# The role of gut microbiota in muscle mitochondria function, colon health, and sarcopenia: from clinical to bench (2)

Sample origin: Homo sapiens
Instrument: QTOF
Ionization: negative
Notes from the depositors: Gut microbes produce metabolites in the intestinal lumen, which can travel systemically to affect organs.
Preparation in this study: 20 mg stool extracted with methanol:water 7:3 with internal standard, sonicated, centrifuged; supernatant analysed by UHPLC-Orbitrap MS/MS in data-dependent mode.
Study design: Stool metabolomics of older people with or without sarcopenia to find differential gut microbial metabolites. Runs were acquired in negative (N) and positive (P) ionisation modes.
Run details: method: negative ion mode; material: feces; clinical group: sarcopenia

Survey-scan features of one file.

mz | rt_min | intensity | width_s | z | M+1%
264.933 | 0.23 | 2.4e2 | 5 | - | -
112.897 | 0.31 | 2.6e2 | 4 | - | -
605.885 | 0.35 | 2.7e2 | 7 | - | -
379.920 | 0.37 | 3.1e2 | 11 | - | -
628.871 | 0.41 | 3.3e2 | 20 | - | -
447.917 | 0.42 | 3.1e2 | 4 | - | -
103.977 | 0.45 | 3.1e2 | 3 | - | -
264.933 | 0.52 | 2.9e2 | 12 | - | -
327.920 | 0.52 | 2.6e2 | 5 | - | -
605.885 | 0.62 | 2.6e2 | 6 | - | -
162.940 | 0.68 | 1.2e3 | 2 | - | -
318.051 | 0.68 | 1.1e3 | 2 | - | -
207.967 | 0.68 | 8.3e2 | 2 | - | -
173.962 | 0.68 | 5.3e2 | 2 | - | -
246.049 | 0.69 | 9.6e2 | 3 | - | -
210.963 | 0.69 | 3.9e2 | 3 | - | -
223.020 | 0.70 | 8.1e2 | 3 | - | -
355.918 | 0.70 | 5.6e2 | 2 | - | -
495.956 | 0.70 | 4.6e2 | 2 | - | -
437.921 | 0.70 | 4.4e2 | 2 | - | -
418.973 | 0.71 | 1.1e3 | 3 | - | -
320.997 | 0.71 | 1.1e3 | 3 | - | -
478.982 | 0.71 | 1.1e3 | 3 | 1 | 22
646.874 | 0.71 | 9.6e2 | 2 | - | -
550.895 | 0.71 | 8.2e2 | 2 | - | -
516.949 | 0.71 | 8.0e2 | 2 | - | -
614.926 | 0.71 | 7.7e2 | 2 | - | -
496.954 | 0.71 | 7.0e2 | 2 | - | -
728.875 | 0.71 | 6.2e2 | 2 | - | -
439.027 | 0.71 | 5.3e2 | 2 | - | -
453.895 | 0.71 | 5.2e2 | 2 | - | -
534.923 | 0.71 | 5.0e2 | 2 | - | -
426.876 | 0.71 | 4.0e2 | 5 | - | -
354.943 | 0.71 | 1.2e3 | 2 | - | -
452.919 | 0.71 | 1.1e3 | 2 | - | -
428.846 | 0.71 | 9.8e2 | 2 | - | -
412.873 | 0.71 | 4.5e2 | 2 | - | -
314.895 | 0.72 | 1.1e3 | 2 | - | -
98.957 | 0.72 | 1.1e3 | 3 | - | -
232.892 | 0.72 | 8.5e2 | 2 | - | -
